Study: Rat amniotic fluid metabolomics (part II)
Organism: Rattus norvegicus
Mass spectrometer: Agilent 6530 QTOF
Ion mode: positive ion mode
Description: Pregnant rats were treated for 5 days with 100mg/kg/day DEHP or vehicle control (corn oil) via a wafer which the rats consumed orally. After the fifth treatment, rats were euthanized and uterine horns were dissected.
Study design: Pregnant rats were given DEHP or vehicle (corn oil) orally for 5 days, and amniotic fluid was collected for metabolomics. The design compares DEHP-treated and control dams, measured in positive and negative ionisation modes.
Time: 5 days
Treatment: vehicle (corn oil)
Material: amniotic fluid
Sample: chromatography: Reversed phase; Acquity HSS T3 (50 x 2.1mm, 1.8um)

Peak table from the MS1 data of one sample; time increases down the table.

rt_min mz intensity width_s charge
21.44 339.242 2.0e3 5 -
21.45 398.363 1.0e4 4 1
21.46 156.987 3.0e3 44 -
21.46 257.257 2.4e3 3 -
21.47 645.290 4.3e3 6 1
21.47 583.255 7.2e3 5 1
21.47 343.224 4.8e3 7 1
21.47 645.294 4.4e3 5 1
21.47 613.267 3.1e3 5 1
21.47 297.232 2.2e3 16 -
21.48 293.210 1.1e4 4 1
21.49 349.236 4.0e3 8 1
21.49 281.224 2.2e3 9 -
21.49 92.474 2.2e3 50 -
21.49 353.386 2.0e3 3 -
21.50 335.242 3.3e3 8 -
21.50 353.257 2.0e3 3 -
21.51 426.357 4.5e3 4 1
21.51 317.208 3.6e3 8 -
21.51 279.227 2.9e3 10 -
21.51 311.210 2.3e3 6 -
21.52 310.239 4.2e3 5 -
21.52 347.220 2.4e3 5 -
21.52 413.200 3.3e3 4 -
21.52 186.597 2.9e3 4 -
21.52 324.257 2.1e3 12 -
21.52 395.271 2.0e3 5 -
21.53 129.030 2.3e3 5 -
21.54 371.221 2.3e3 5 -
21.55 368.350 4.0e3 3 1
21.56 261.619 2.1e3 2 -
21.56 117.956 1.9e3 30 -
21.57 295.608 5.8e3 4 2
21.57 552.262 4.4e3 4 1
21.57 104.108 3.7e3 4 -
21.57 283.135 3.1e3 4 2
21.57 355.246 2.6e3 16 -
21.57 147.953 2.6e3 10 -
21.57 262.618 2.5e3 4 -
21.57 558.275 2.3e3 4 -
21.57 487.282 2.1e3 4 2
21.57 322.258 2.0e3 5 -
21.59 168.016 2.7e3 100 -
21.59 265.631 2.0e3 4 -
21.60 257.258 3.1e3 4 -
21.61 518.325 4.1e3 4 1
21.61 278.640 3.7e3 3 -
21.61 341.214 2.7e3 6 -
21.61 542.325 2.5e3 4 -
21.61 133.974 1.9e3 151 -
21.62 295.221 8.3e3 5 1
21.62 255.232 3.1e3 5 -
21.62 279.220 2.8e3 5 -
21.62 317.210 2.8e3 4 -
21.62 236.199 1.1e4 4 -
21.62 322.269 6.9e3 8 -
21.62 335.247 3.9e3 11 -
21.62 147.100 3.9e3 4 -
21.62 306.250 2.0e3 4 -
21.62 126.584 1.9e3 4 -
21.63 323.258 7.0e3 3 -
21.63 355.245 2.3e3 5 -
21.63 298.168 2.0e3 4 -
21.64 281.212 7.6e3 3 -
21.64 139.981 2.3e3 14 -
21.65 140.962 4.9e3 22 -
21.66 516.305 6.4e3 4 1
21.66 147.952 2.3e3 8 -
21.66 517.318 2.1e3 4 -
21.66 367.232 2.1e3 5 -
21.66 112.987 1.9e3 98 -
21.67 373.235 6.4e3 5 1
21.67 144.064 2.1e3 6 -
21.67 188.918 2.9e3 78 -
21.67 187.984 2.0e3 11 -
21.68 214.918 4.4e3 129 -
21.70 459.354 2.6e3 3 -
21.71 318.264 1.2e4 4 -
21.71 168.031 8.5e3 3 -
21.71 270.316 6.3e3 4 -
21.71 387.149 6.3e3 3 -
21.71 351.249 3.5e3 35 -
21.71 377.196 3.0e3 5 -
21.71 185.111 2.6e3 21 -
21.71 409.747 2.3e3 3 -
21.71 418.167 2.1e3 3 -
21.72 449.299 4.3e3 3 -
21.72 163.089 3.9e3 4 -
21.72 404.187 3.5e3 4 -
21.72 657.386 3.4e3 3 -
21.72 361.149 3.1e3 3 -
21.72 262.169 2.6e3 3 -
21.73 228.232 7.4e3 3 1
21.74 250.214 3.5e3 4 -
21.74 430.390 3.1e3 4 -
21.74 139.977 2.4e3 6 -
21.75 399.252 4.2e3 3 -
21.76 285.138 7.0e3 3 -
21.76 291.145 5.1e3 3 -
21.76 296.134 2.9e3 4 -
